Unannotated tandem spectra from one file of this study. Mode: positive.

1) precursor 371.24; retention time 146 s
118.155 : 0.213
192.114 : 0.056
223.982 : 0.048
235.062 : 0.041
240.208 : 0.045
241.256 : 0.165
242.135 : 0.044
250.130 : 0.037
254.206 : 1.000
255.174 : 0.034
256.137 : 0.061
257.146 : 0.056
269.202 : 0.051
281.199 : 0.080
282.202 : 0.064
297.052 : 0.117
298.081 : 0.033
306.251 : 0.032
308.254 : 0.039
310.207 : 0.036
322.235 : 0.041
324.163 : 0.064
325.120 : 0.049
326.200 : 0.103
327.263 : 0.047
328.199 : 0.042
329.212 : 0.032
335.155 : 0.046
339.972 : 0.031
341.132 : 0.039
348.879 : 0.038
352.219 : 0.295
353.199 : 0.473
354.268 : 0.155
355.336 : 0.051
362.367 : 0.053

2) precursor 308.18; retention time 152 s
156.175 : 0.048
164.096 : 0.054
173.207 : 0.045
175.093 : 0.165
178.165 : 0.042
180.048 : 0.041
189.240 : 0.042
192.125 : 0.110
193.171 : 0.042
194.166 : 0.085
195.194 : 0.181
207.221 : 0.045
217.160 : 0.110
219.102 : 0.165
221.245 : 0.049
235.170 : 0.054
242.228 : 0.054
247.228 : 0.197
248.235 : 0.070
249.186 : 0.062
255.144 : 0.049
261.165 : 0.073
262.116 : 0.116
263.173 : 0.368
264.304 : 1.000
265.196 : 0.090
268.896 : 0.046
271.258 : 0.091
272.103 : 0.351
278.205 : 0.041
279.186 : 0.053
286.340 : 0.043
289.171 : 0.579
290.202 : 0.741
291.116 : 0.522
292.281 : 0.059

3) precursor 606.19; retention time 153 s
263.238 : 0.116
353.138 : 0.470
353.903 : 0.232
382.379 : 0.097
424.489 : 0.152
434.352 : 0.717
435.284 : 0.313
443.299 : 0.193
458.447 : 0.160
459.378 : 0.143
474.409 : 0.106
476.176 : 0.115
477.448 : 0.158
485.088 : 0.123
486.339 : 0.139
490.400 : 0.155
491.360 : 0.143
492.337 : 0.092
513.424 : 0.115
515.422 : 0.216
524.420 : 0.134
525.407 : 0.096
545.184 : 0.129
546.050 : 0.091
547.119 : 0.107
561.346 : 0.143
562.329 : 0.102
563.317 : 0.093
569.417 : 0.099
575.129 : 0.162
575.874 : 0.133
587.266 : 1.000
588.277 : 0.861
589.239 : 0.194
596.159 : 0.354
596.981 : 0.262

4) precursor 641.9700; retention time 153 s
467.261 : 0.256
468.428 : 0.201
476.282 : 0.178
477.254 : 0.123
494.559 : 0.189
497.472 : 0.120
509.249 : 0.146
510.391 : 0.226
512.406 : 0.214
521.346 : 0.309
524.200 : 0.117
525.404 : 0.229
526.386 : 0.204
527.381 : 0.400
528.480 : 0.187
529.199 : 0.126
539.468 : 0.156
543.397 : 0.140
551.333 : 0.117
569.398 : 0.172
579.376 : 0.303
581.292 : 0.277
582.336 : 0.147
596.437 : 0.222
597.382 : 0.373
598.435 : 0.140
603.368 : 0.122
611.386 : 0.138
614.257 : 0.116
622.275 : 0.471
623.264 : 1.000
624.284 : 0.971
625.384 : 0.205
631.631 : 0.367
632.629 : 0.277
633.429 : 0.114

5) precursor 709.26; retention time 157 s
365.144 : 1.000
366.155 : 0.637
367.177 : 0.287
423.196 : 0.150
528.359 : 0.162
529.057 : 0.149
537.400 : 0.208
538.461 : 0.166
546.125 : 0.186
547.255 : 0.190
561.243 : 0.176
563.366 : 0.146
588.224 : 0.203
589.242 : 0.203
591.281 : 0.131
592.222 : 0.193
595.329 : 0.187
619.300 : 0.166
626.510 : 0.136
635.162 : 0.154
636.038 : 0.136
646.544 : 0.132
648.335 : 0.321
649.261 : 0.203
650.186 : 0.227
664.186 : 0.180
665.228 : 0.186
666.149 : 0.130
674.232 : 0.147
679.306 : 0.171
680.205 : 0.168
690.124 : 0.648
691.222 : 0.802
692.340 : 0.612
693.381 : 0.264
699.179 : 0.227

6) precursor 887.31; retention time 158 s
543.179 : 0.167
544.435 : 0.252
623.605 : 0.193
624.284 : 0.124
641.616 : 0.146
645.454 : 0.138
705.255 : 0.118
706.618 : 0.154
724.485 : 0.178
726.199 : 0.120
739.212 : 0.313
740.195 : 0.184
754.500 : 0.129
758.423 : 0.127
766.368 : 0.261
769.392 : 0.140
771.526 : 0.214
772.603 : 0.145
786.758 : 0.122
787.588 : 0.223
812.595 : 0.120
820.442 : 0.117
822.339 : 0.180
825.516 : 0.156
826.148 : 0.139
827.023 : 0.125
841.503 : 0.222
842.335 : 0.271
843.333 : 0.310
850.315 : 0.222
864.186 : 0.148
867.552 : 0.645
868.496 : 1.000
869.507 : 0.862
870.549 : 0.279
876.839 : 0.224

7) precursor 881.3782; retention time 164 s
376.315 : 0.099
601.370 : 0.122
619.423 : 0.181
628.970 : 0.123
658.411 : 0.322
674.354 : 0.117
689.242 : 0.181
700.310 : 0.233
715.992 : 0.098
718.411 : 0.164
719.293 : 0.132
729.639 : 0.101
731.722 : 0.101
733.180 : 0.104
734.163 : 0.169
748.590 : 0.100
751.555 : 0.149
760.198 : 0.311
761.243 : 0.117
766.159 : 0.104
767.457 : 0.143
789.367 : 0.406
806.540 : 0.105
818.445 : 0.240
820.137 : 0.260
821.179 : 0.154
822.154 : 0.106
836.451 : 0.199
837.654 : 0.167
845.408 : 0.139
850.411 : 0.141
853.126 : 0.108
862.411 : 1.000
863.413 : 0.879
864.473 : 0.365
870.928 : 0.146

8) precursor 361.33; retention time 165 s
140.054 : 0.081
147.053 : 0.154
175.195 : 0.152
200.159 : 0.152
213.040 : 0.101
213.998 : 0.160
226.257 : 0.082
229.288 : 0.139
231.176 : 0.083
243.203 : 0.165
244.259 : 0.334
245.270 : 0.236
248.166 : 0.091
262.150 : 0.092
263.307 : 0.083
270.173 : 0.103
271.161 : 0.202
272.081 : 0.434
273.078 : 0.088
281.243 : 0.313
299.161 : 0.120
300.298 : 0.201
301.264 : 0.218
316.199 : 0.198
317.355 : 0.165
318.234 : 0.096
324.063 : 0.100
325.147 : 0.338
326.190 : 0.102
327.181 : 0.096
332.247 : 0.093
342.301 : 1.000
343.271 : 0.740
344.310 : 0.845
345.351 : 0.221
353.169 : 0.257

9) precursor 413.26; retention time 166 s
186.047 : 0.074
282.234 : 0.087
285.242 : 0.086
291.235 : 0.074
292.225 : 0.311
293.141 : 0.290
295.195 : 0.106
296.212 : 0.107
299.166 : 0.078
300.173 : 0.074
301.231 : 0.600
306.251 : 0.079
311.254 : 0.193
322.185 : 0.214
323.270 : 0.171
324.277 : 0.077
330.199 : 0.583
345.372 : 0.128
350.401 : 0.118
352.268 : 0.604
353.221 : 0.572
354.321 : 0.084
366.237 : 0.100
367.141 : 0.177
368.183 : 0.121
369.219 : 0.138
377.232 : 0.164
378.258 : 0.072
382.285 : 0.106
390.662 : 0.083
394.275 : 0.691
395.324 : 1.000
396.371 : 0.232
397.311 : 0.085
403.426 : 0.349
404.432 : 0.257

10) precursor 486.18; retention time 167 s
244.293 : 0.100
306.195 : 0.127
320.114 : 0.093
321.376 : 0.089
323.166 : 0.178
324.137 : 0.110
338.236 : 0.148
339.221 : 0.152
354.354 : 0.094
357.400 : 0.135
358.341 : 0.097
364.031 : 0.146
365.142 : 0.686
366.223 : 0.166
368.252 : 0.139
370.275 : 0.119
371.368 : 0.191
372.327 : 0.116
395.327 : 0.119
399.792 : 0.087
414.007 : 0.085
423.328 : 0.111
425.249 : 0.220
426.287 : 0.195
427.454 : 0.164
441.344 : 0.250
442.321 : 0.125
450.226 : 0.137
455.351 : 0.122
456.195 : 0.085
464.421 : 0.088
467.286 : 1.000
468.210 : 0.902
469.284 : 0.281
476.197 : 0.322
477.086 : 0.387

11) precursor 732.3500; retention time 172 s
389.338 : 0.177
390.310 : 0.102
407.314 : 0.144
504.309 : 0.090
509.155 : 0.122
527.210 : 0.129
551.271 : 0.110
568.619 : 0.106
569.301 : 0.242
570.228 : 0.151
584.285 : 0.156
585.274 : 0.149
600.246 : 0.145
602.414 : 0.094
611.336 : 0.139
612.193 : 0.168
614.175 : 0.129
615.251 : 0.109
616.341 : 0.138
618.374 : 0.097
641.361 : 0.093
670.489 : 0.126
671.267 : 0.278
672.176 : 0.228
673.461 : 0.109
687.208 : 0.220
688.310 : 0.157
695.315 : 0.155
696.274 : 0.115
701.737 : 0.097
713.313 : 0.878
714.410 : 1.000
715.387 : 0.439
722.236 : 0.111
723.231 : 0.110
723.921 : 0.099

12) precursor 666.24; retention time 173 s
365.031 : 0.106
437.414 : 0.160
467.567 : 0.122
500.173 : 0.134
502.607 : 0.167
503.412 : 0.284
519.304 : 0.159
527.385 : 0.202
528.373 : 0.108
534.433 : 0.108
536.451 : 0.133
537.347 : 0.130
545.604 : 0.135
549.178 : 0.130
550.345 : 0.224
551.465 : 0.111
552.433 : 0.253
553.291 : 0.158
575.350 : 0.168
591.310 : 0.208
592.850 : 0.172
604.500 : 0.104
605.514 : 0.162
606.382 : 0.113
607.233 : 0.152
609.062 : 0.099
621.396 : 0.280
622.387 : 0.266
623.338 : 0.114
635.505 : 0.202
646.806 : 0.107
647.446 : 0.994
648.423 : 1.000
649.487 : 0.213
654.209 : 0.122
656.191 : 0.542

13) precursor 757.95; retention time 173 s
515.386 : 0.130
518.362 : 0.203
527.336 : 0.123
534.542 : 0.141
544.056 : 0.180
566.165 : 0.273
595.379 : 0.326
609.304 : 0.148
610.252 : 0.244
612.242 : 0.141
627.453 : 0.206
637.291 : 0.224
642.381 : 0.254
644.560 : 0.143
667.289 : 0.140
668.257 : 0.132
677.378 : 0.121
683.665 : 0.155
697.298 : 0.267
700.085 : 0.135
712.313 : 0.145
713.389 : 0.262
714.309 : 0.224
721.201 : 0.215
722.147 : 0.124
725.469 : 0.148
726.423 : 0.381
727.368 : 0.201
734.702 : 0.767
735.644 : 0.844
738.755 : 0.996
739.467 : 0.991
740.316 : 1.000
747.733 : 0.497
748.460 : 0.627
749.112 : 0.136

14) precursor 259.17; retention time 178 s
84.086 : 0.126
129.167 : 0.235
130.164 : 0.076
140.178 : 0.216
168.123 : 0.099
170.076 : 0.084
171.132 : 0.096
178.157 : 0.079
186.192 : 0.090
187.153 : 0.095
188.231 : 0.179
189.187 : 0.093
195.095 : 0.066
197.164 : 0.089
198.140 : 0.165
199.191 : 0.214
200.182 : 0.079
203.142 : 0.167
210.164 : 0.105
211.242 : 0.164
212.181 : 0.126
213.208 : 0.388
214.134 : 0.569
215.165 : 0.259
216.183 : 0.095
222.142 : 0.201
223.160 : 0.376
224.198 : 0.082
229.199 : 0.125
230.162 : 0.086
231.145 : 0.517
232.095 : 0.077
240.154 : 0.681
241.144 : 1.000
242.178 : 0.848
243.253 : 0.205

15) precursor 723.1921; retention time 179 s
381.066 : 0.161
382.293 : 0.331
502.314 : 0.102
538.111 : 0.119
562.201 : 0.238
577.482 : 0.184
578.270 : 0.114
587.402 : 0.111
593.443 : 0.115
594.380 : 0.119
595.428 : 0.147
596.446 : 0.186
602.294 : 0.136
604.413 : 0.179
605.394 : 0.137
607.317 : 0.126
608.532 : 0.156
609.458 : 0.136
610.425 : 0.184
611.376 : 0.102
612.382 : 0.206
634.545 : 0.139
637.536 : 0.164
662.378 : 0.121
663.334 : 0.147
664.299 : 0.315
667.503 : 0.112
680.415 : 0.331
681.363 : 0.223
682.403 : 0.145
694.275 : 0.140
706.272 : 0.995
707.361 : 1.000
708.351 : 0.371
715.015 : 0.190
715.932 : 0.218

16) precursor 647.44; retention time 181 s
387.242 : 0.084
423.363 : 0.086
471.547 : 0.143
482.390 : 0.088
483.445 : 0.098
484.473 : 0.090
485.228 : 0.101
497.138 : 0.098
499.308 : 0.196
500.445 : 0.155
514.286 : 0.100
515.282 : 0.148
516.764 : 0.114
517.493 : 0.134
526.571 : 0.161
527.308 : 0.317
528.362 : 0.094
531.347 : 0.264
533.368 : 0.177
534.229 : 0.105
557.114 : 0.175
558.204 : 0.099
586.281 : 0.096
587.331 : 0.124
588.190 : 0.089
602.330 : 0.243
603.369 : 0.158
610.284 : 0.109
611.311 : 0.102
612.591 : 0.120
616.576 : 0.130
628.361 : 1.000
629.370 : 0.602
630.386 : 0.315
637.313 : 0.238
638.734 : 0.091

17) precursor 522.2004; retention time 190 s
162.090 : 0.143
180.063 : 0.504
351.339 : 0.146
360.215 : 0.181
380.040 : 0.156
392.302 : 0.156
395.300 : 0.154
403.277 : 0.149
407.411 : 0.220
408.401 : 0.167
410.441 : 0.180
423.228 : 0.208
430.949 : 0.284
432.103 : 0.322
433.307 : 0.209
448.325 : 0.245
449.175 : 0.158
461.252 : 0.348
462.177 : 0.255
463.249 : 0.249
466.434 : 0.257
476.386 : 0.180
477.355 : 0.341
478.216 : 0.274
479.180 : 0.238
487.399 : 0.153
490.548 : 0.145
491.374 : 0.192
492.303 : 0.164
493.131 : 0.224
503.322 : 0.559
504.279 : 1.000
505.201 : 0.856
512.486 : 0.276
513.735 : 0.639
514.504 : 0.248

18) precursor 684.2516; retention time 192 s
403.322 : 0.122
481.660 : 0.174
511.547 : 0.173
512.383 : 0.118
513.216 : 0.132
522.125 : 0.162
527.201 : 0.120
528.152 : 0.155
536.206 : 0.389
537.266 : 0.254
538.261 : 0.122
551.188 : 0.114
553.399 : 0.113
554.154 : 0.122
563.197 : 0.245
564.186 : 0.121
568.335 : 0.128
569.279 : 0.192
593.017 : 0.194
594.275 : 0.284
595.330 : 0.123
609.424 : 0.256
610.429 : 0.138
623.147 : 0.237
624.122 : 0.303
625.214 : 0.163
639.233 : 0.384
640.344 : 0.189
641.308 : 0.197
647.413 : 0.163
648.363 : 0.130
665.300 : 0.794
666.235 : 1.000
667.267 : 0.646
674.115 : 0.229
675.292 : 0.112

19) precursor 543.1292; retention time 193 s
297.244 : 0.168
301.222 : 0.152
357.304 : 0.141
363.152 : 0.272
364.172 : 0.151
371.124 : 0.207
380.281 : 0.117
381.261 : 0.247
395.147 : 0.146
396.278 : 0.197
411.295 : 0.149
413.317 : 0.133
416.491 : 0.167
422.654 : 0.198
423.378 : 0.164
426.371 : 0.154
443.395 : 0.158
447.343 : 0.164
451.705 : 0.126
452.451 : 0.258
453.240 : 0.176
461.494 : 0.163
462.349 : 0.124
469.464 : 0.126
482.144 : 0.200
483.177 : 0.162
498.217 : 0.193
499.690 : 0.157
506.271 : 0.204
507.387 : 0.139
524.215 : 0.547
525.211 : 1.000
526.288 : 0.428
533.165 : 0.427
534.378 : 0.424
541.567 : 0.196

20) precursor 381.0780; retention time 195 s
162.137 : 0.017
166.200 : 0.028
180.199 : 0.079
181.215 : 0.016
186.167 : 0.018
202.198 : 1.000
210.078 : 0.023
219.116 : 0.028
236.148 : 0.019
247.838 : 0.016
250.232 : 0.038
261.302 : 0.014
263.273 : 0.028
264.266 : 0.029
276.299 : 0.024
289.326 : 0.023
290.312 : 0.029
291.290 : 0.034
292.070 : 0.064
293.144 : 0.095
295.308 : 0.015
307.971 : 0.034
313.331 : 0.018
321.330 : 0.026
334.248 : 0.058
335.165 : 0.057
336.236 : 0.022
337.235 : 0.045
338.125 : 0.017
345.216 : 0.016
358.865 : 0.025
362.239 : 0.153
363.259 : 0.261
364.302 : 0.076
370.859 : 0.043
371.904 : 0.069

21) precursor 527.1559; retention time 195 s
185.144 : 0.031
203.150 : 0.034
247.159 : 0.011
285.160 : 0.016
301.128 : 0.051
303.224 : 0.013
305.285 : 0.056
347.160 : 0.902
348.251 : 0.109
355.268 : 0.019
365.172 : 1.000
366.173 : 0.128
383.318 : 0.012
406.205 : 0.011
407.211 : 0.056
408.167 : 0.018
410.300 : 0.016
427.478 : 0.013
437.388 : 0.020
467.234 : 0.592
468.346 : 0.157
482.738 : 0.013
508.175 : 0.033
509.220 : 0.284
510.326 : 0.065
517.069 : 0.014
518.522 : 0.015

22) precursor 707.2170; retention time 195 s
362.180 : 0.283
363.196 : 0.322
523.119 : 0.139
525.237 : 0.495
526.141 : 0.242
533.190 : 0.275
534.342 : 0.371
539.106 : 0.186
542.383 : 0.164
543.425 : 1.000
544.378 : 0.221
554.483 : 0.152
556.082 : 0.151
557.113 : 0.342
558.266 : 0.316
583.523 : 0.226
584.325 : 0.170
586.441 : 0.154
587.383 : 0.236
590.403 : 0.143
614.379 : 0.187
637.054 : 0.148
644.416 : 0.150
645.355 : 0.281
651.436 : 0.139
658.194 : 0.209
659.218 : 0.261
660.454 : 0.396
662.439 : 0.156
669.270 : 0.205
674.609 : 0.144
685.601 : 0.415
686.437 : 0.609
687.403 : 0.911
688.366 : 0.480
695.316 : 0.155

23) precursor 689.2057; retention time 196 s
305.255 : 0.024
347.173 : 0.310
348.222 : 0.033
365.210 : 0.284
366.266 : 0.042
407.301 : 0.021
436.332 : 0.013
437.275 : 0.011
467.167 : 0.102
468.291 : 0.013
509.256 : 0.777
510.380 : 0.118
516.679 : 0.050
517.324 : 0.024
518.083 : 0.011
527.252 : 1.000
528.270 : 0.154
569.216 : 0.094
570.244 : 0.019
599.307 : 0.028
628.183 : 0.023
629.266 : 0.747
630.264 : 0.176
644.284 : 0.011
645.200 : 0.016
658.094 : 0.017
670.463 : 0.054
671.325 : 0.207
672.316 : 0.055

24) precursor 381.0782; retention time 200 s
251.289 : 0.097
252.221 : 0.068
253.205 : 0.090
263.178 : 0.067
265.103 : 0.066
267.212 : 0.071
269.191 : 0.165
285.320 : 0.070
293.124 : 0.094
294.219 : 0.064
301.197 : 0.074
310.310 : 0.104
311.227 : 0.084
312.012 : 0.065
315.677 : 0.062
316.960 : 0.070
320.284 : 0.159
322.248 : 0.152
323.246 : 0.137
324.192 : 0.096
325.321 : 0.144
334.295 : 0.064
336.221 : 0.111
337.276 : 0.069
338.265 : 0.266
340.230 : 0.106
352.195 : 0.106
353.244 : 0.072
354.304 : 0.126
355.312 : 0.071
356.241 : 0.068
364.162 : 1.000
365.216 : 0.523
366.269 : 0.185
373.154 : 0.370
373.816 : 0.205

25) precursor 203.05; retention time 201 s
83.101 : 0.142
84.074 : 0.013
106.080 : 0.025
112.031 : 0.102
113.106 : 0.061
127.096 : 0.014
132.126 : 0.122
142.146 : 1.000
143.056 : 0.123
144.109 : 0.013
145.177 : 0.017
152.099 : 0.010
156.025 : 0.029
157.109 : 0.129
158.155 : 0.162
160.195 : 0.016
161.139 : 0.018
166.142 : 0.012
167.118 : 0.014
169.849 : 0.014
170.909 : 0.018
174.103 : 0.064
175.132 : 0.049
181.917 : 0.064
183.098 : 0.249
184.148 : 0.110
185.115 : 0.323
188.128 : 0.014
192.046 : 0.161
201.000 : 0.010

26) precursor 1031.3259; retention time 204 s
463.465 : 0.073
464.424 : 0.070
527.214 : 0.335
528.238 : 0.307
595.521 : 0.050
695.567 : 0.060
707.468 : 0.063
708.495 : 0.139
709.550 : 0.169
710.582 : 0.069
714.995 : 0.045
730.712 : 0.068
787.596 : 0.096
788.619 : 0.197
789.745 : 0.050
802.482 : 0.270
803.586 : 0.070
870.400 : 0.069
912.061 : 0.057
918.530 : 0.074
919.581 : 0.107
920.607 : 0.061
932.826 : 0.078
933.750 : 0.109
934.717 : 0.077
959.721 : 0.086
960.620 : 0.095
961.764 : 0.056
970.613 : 0.046
972.303 : 0.067
988.460 : 0.091
996.550 : 0.150
997.699 : 0.059
1004.618 : 0.074
1014.648 : 1.000
1015.806 : 0.306

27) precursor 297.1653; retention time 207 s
136.118 : 0.091
140.165 : 0.348
151.165 : 0.098
156.147 : 0.075
162.115 : 0.073
164.140 : 0.153
166.017 : 0.067
182.026 : 0.063
184.093 : 0.078
206.257 : 0.115
207.113 : 0.134
208.230 : 0.275
209.133 : 0.126
213.220 : 0.074
225.144 : 0.803
226.104 : 0.282
227.147 : 0.084
230.128 : 0.077
235.218 : 0.103
236.150 : 0.099
237.220 : 0.156
238.299 : 0.080
250.252 : 0.183
251.230 : 0.254
252.241 : 0.250
253.282 : 0.150
254.289 : 0.066
261.217 : 0.148
266.311 : 0.110
267.271 : 0.090
269.254 : 0.101
274.074 : 0.067
275.012 : 0.066
278.117 : 0.849
279.109 : 1.000
280.197 : 0.323

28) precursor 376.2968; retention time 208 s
129.144 : 0.135
140.135 : 0.150
166.173 : 0.082
175.174 : 0.079
213.253 : 0.156
214.176 : 0.271
226.215 : 0.139
228.210 : 0.123
230.203 : 0.318
245.252 : 0.102
248.249 : 0.121
261.213 : 0.076
263.308 : 0.108
277.264 : 0.077
285.289 : 0.248
286.299 : 0.171
287.279 : 0.124
288.296 : 0.091
296.199 : 0.087
304.043 : 0.110
315.329 : 0.146
316.290 : 0.141
317.110 : 0.173
319.107 : 0.087
329.194 : 0.091
330.219 : 0.093
331.351 : 0.177
332.298 : 0.197
333.343 : 0.123
339.342 : 0.101
345.184 : 0.105
346.139 : 0.125
357.238 : 0.653
358.190 : 1.000
359.277 : 0.533
367.702 : 0.279

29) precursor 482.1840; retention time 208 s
301.243 : 0.102
318.673 : 0.090
319.293 : 0.485
320.225 : 0.190
350.271 : 0.120
354.302 : 0.090
361.810 : 0.143
365.432 : 0.072
366.291 : 0.163
367.295 : 0.120
368.188 : 0.169
369.286 : 0.103
381.353 : 0.069
382.337 : 0.137
392.009 : 0.110
394.258 : 0.074
397.248 : 0.068
398.422 : 0.086
407.481 : 0.099
421.232 : 0.255
422.158 : 0.096
423.268 : 0.125
424.370 : 0.071
435.301 : 0.093
436.200 : 0.115
437.428 : 0.300
438.350 : 0.162
439.321 : 0.072
445.427 : 0.081
446.462 : 0.125
451.336 : 0.143
463.221 : 1.000
464.223 : 0.805
465.207 : 0.233
472.145 : 0.249
473.081 : 0.372

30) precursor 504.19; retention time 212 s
162.131 : 0.112
180.219 : 0.207
244.278 : 0.055
306.208 : 0.056
324.247 : 0.157
325.282 : 0.058
333.979 : 0.051
338.175 : 0.052
341.128 : 0.080
342.235 : 0.216
357.305 : 0.080
370.289 : 0.060
372.237 : 0.063
373.294 : 0.071
386.305 : 0.061
387.380 : 0.089
388.268 : 0.061
389.272 : 0.078
390.340 : 0.057
391.265 : 0.056
413.937 : 0.097
443.395 : 0.072
445.190 : 0.058
451.215 : 0.057
459.280 : 0.144
460.312 : 0.119
467.360 : 0.080
468.359 : 0.139
474.282 : 0.053
485.281 : 0.422
486.270 : 1.000
487.318 : 0.199
493.779 : 0.104
494.482 : 0.121
495.308 : 0.210
495.983 : 0.083

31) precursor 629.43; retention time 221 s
305.208 : 0.118
457.989 : 0.139
466.375 : 0.208
467.189 : 0.273
481.305 : 0.232
482.285 : 0.137
483.403 : 0.114
500.280 : 0.137
508.158 : 0.202
509.224 : 0.271
510.356 : 0.102
512.229 : 0.115
513.304 : 0.274
514.487 : 0.191
515.376 : 0.119
538.441 : 0.109
539.202 : 0.100
540.178 : 0.107
549.164 : 0.107
555.945 : 0.154
566.499 : 0.106
568.338 : 0.183
569.268 : 0.373
570.304 : 0.151
584.347 : 0.260
585.453 : 0.275
593.253 : 0.108
594.278 : 0.121
598.272 : 0.103
599.208 : 0.129
610.272 : 1.000
611.288 : 0.756
612.296 : 0.504
613.554 : 0.145
619.181 : 0.134
620.022 : 0.171

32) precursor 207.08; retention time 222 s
122.969 : 0.183
131.176 : 0.147
135.123 : 0.119
146.127 : 0.066
149.000 : 0.150
161.064 : 0.067
171.170 : 0.088
178.185 : 0.242
179.108 : 0.032
188.154 : 0.290
189.149 : 1.000
189.954 : 0.192

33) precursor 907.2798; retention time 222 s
317.215 : 0.170
318.263 : 0.064
418.277 : 0.067
475.244 : 0.176
476.250 : 0.180
611.242 : 0.708
612.198 : 0.750
613.259 : 0.304
634.379 : 0.053
689.422 : 0.058
712.286 : 0.101
713.361 : 0.077
734.765 : 0.060
759.293 : 0.061
760.435 : 0.070
769.293 : 0.567
770.263 : 1.000
771.297 : 0.365
772.357 : 0.059
786.334 : 0.055
787.472 : 0.062
805.382 : 0.099
806.430 : 0.065
845.133 : 0.060
846.263 : 0.060
847.160 : 0.057
862.450 : 0.101
863.379 : 0.078
870.477 : 0.063
871.454 : 0.070
877.465 : 0.057
887.559 : 0.236
888.469 : 0.339
889.384 : 0.304
890.378 : 0.082
897.850 : 0.078

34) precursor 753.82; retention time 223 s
411.209 : 0.260
429.214 : 0.279
527.399 : 0.146
531.003 : 0.139
554.902 : 0.167
563.141 : 0.136
581.799 : 0.243
591.411 : 0.182
592.344 : 0.246
593.374 : 0.140
605.372 : 0.151
607.202 : 0.231
622.225 : 0.253
623.240 : 0.143
626.498 : 0.152
634.312 : 0.154
636.130 : 0.135
637.210 : 0.339
639.490 : 0.320
663.451 : 0.163
680.892 : 0.165
691.360 : 0.134
692.447 : 0.146
693.309 : 0.399
694.472 : 0.214
701.586 : 0.137
708.685 : 0.215
709.693 : 0.172
717.650 : 0.158
723.115 : 0.182
734.384 : 0.425
735.326 : 0.901
736.366 : 1.000
737.320 : 0.330
744.279 : 0.261
745.210 : 0.186

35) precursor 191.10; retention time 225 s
73.094 : 0.018
76.051 : 0.012
114.137 : 0.026
117.080 : 0.011
119.141 : 0.027
122.969 : 0.056
126.083 : 0.036
130.077 : 0.104
134.111 : 0.025
148.152 : 0.022
149.142 : 0.029
150.131 : 0.023
152.167 : 0.016
155.154 : 0.042
156.066 : 0.025
163.106 : 0.012
170.853 : 0.082
172.125 : 0.305
173.094 : 1.000
174.038 : 0.484
174.992 : 0.103
178.986 : 0.095
183.201 : 0.015

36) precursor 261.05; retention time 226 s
126.139 : 0.038
129.092 : 0.541
132.849 : 0.014
144.128 : 0.029
147.191 : 0.235
148.176 : 0.195
171.066 : 0.069
172.191 : 0.128
173.162 : 0.134
174.927 : 0.076
178.203 : 0.013
182.025 : 0.022
188.064 : 0.018
189.158 : 0.058
190.227 : 0.058
191.008 : 0.028
198.237 : 0.052
200.249 : 0.054
201.051 : 0.030
214.157 : 0.019
215.129 : 0.060
217.227 : 0.095
223.994 : 0.029
225.163 : 0.071
226.212 : 0.052
231.111 : 0.033
233.266 : 0.015
242.150 : 0.861
243.219 : 1.000
244.155 : 0.671

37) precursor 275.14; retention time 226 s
118.130 : 0.306
129.089 : 0.078
130.123 : 0.034
140.165 : 0.071
142.127 : 0.036
156.013 : 0.962
157.046 : 1.000
158.166 : 0.561
174.136 : 0.048
175.211 : 0.159
184.147 : 0.064
185.976 : 0.938
187.105 : 0.131
193.127 : 0.072
194.245 : 0.039
199.127 : 0.052
202.246 : 0.043
203.052 : 0.052
204.106 : 0.092
207.169 : 0.026
214.140 : 0.044
215.159 : 0.076
217.157 : 0.035
227.121 : 0.029
228.224 : 0.237
229.149 : 0.107
231.261 : 0.035
238.194 : 0.025
239.209 : 0.075
244.837 : 0.100
256.114 : 0.770
257.144 : 0.420
258.109 : 0.271
259.242 : 0.122
265.331 : 0.590
266.315 : 0.061

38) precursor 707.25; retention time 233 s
365.165 : 1.000
454.176 : 0.018
526.234 : 0.020
527.165 : 0.040
528.247 : 0.020
535.075 : 0.073
536.092 : 0.020
543.204 : 0.021
544.204 : 0.045
545.208 : 0.032
572.747 : 0.019
577.464 : 0.021
585.317 : 0.026
587.107 : 0.020
591.536 : 0.019
592.413 : 0.023
593.252 : 0.024
594.616 : 0.031
617.281 : 0.028
624.512 : 0.018
632.324 : 0.036
633.008 : 0.018
645.252 : 0.032
646.156 : 0.059
647.040 : 0.053
661.337 : 0.018
662.378 : 0.026
663.300 : 0.042
664.238 : 0.030
671.198 : 0.026
675.665 : 0.018
676.488 : 0.020
688.300 : 0.149
689.303 : 0.128
690.345 : 0.071
698.124 : 0.024

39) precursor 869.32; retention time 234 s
365.144 : 0.039
527.175 : 1.000
579.320 : 0.023
607.113 : 0.050
616.921 : 0.029
638.607 : 0.022
640.847 : 0.024
687.422 : 0.029
689.397 : 0.038
690.242 : 0.029
697.219 : 0.032
706.235 : 0.053
707.376 : 0.042
708.235 : 0.022
721.352 : 0.023
722.515 : 0.033
739.511 : 0.022
741.603 : 0.026
748.107 : 0.030
749.102 : 0.070
750.014 : 0.022
753.316 : 0.032
766.197 : 0.022
778.229 : 0.020
797.298 : 0.022
807.551 : 0.026
808.383 : 0.097
809.293 : 0.062
824.500 : 0.044
825.499 : 0.030
826.536 : 0.030
833.403 : 0.026
846.245 : 0.027
850.192 : 0.157
851.238 : 0.172
852.352 : 0.109

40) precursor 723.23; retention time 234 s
380.134 : 0.152
381.153 : 1.000
385.205 : 0.136
527.318 : 0.138
542.494 : 0.108
543.303 : 0.300
561.313 : 0.156
575.240 : 0.162
576.312 : 0.222
593.363 : 0.137
594.388 : 0.135
602.131 : 0.135
603.139 : 0.094
605.446 : 0.143
606.349 : 0.109
607.390 : 0.127
608.367 : 0.119
609.445 : 0.138
610.381 : 0.101
632.645 : 0.109
633.283 : 0.147
658.398 : 0.130
661.459 : 0.122
662.519 : 0.151
663.164 : 0.163
678.254 : 0.145
679.354 : 0.153
680.496 : 0.097
686.232 : 0.167
687.378 : 0.101
704.318 : 0.651
705.322 : 0.912
706.308 : 0.372
707.416 : 0.153
713.721 : 0.242
714.701 : 0.105

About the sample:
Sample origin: Bacillus
Acquired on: LTQ FT
Preparation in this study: Bacterial colonies on agar sampled directly by nanospray desorption electrospray ionisation (nanoDESI) MS/MS on an LTQ FT instrument.
Material: bacterial colony
Method: nanoDESI LTQ FT
Project: MS/MS networking guided analysis of molecule and gene cluster families - Figure 1
MassIVE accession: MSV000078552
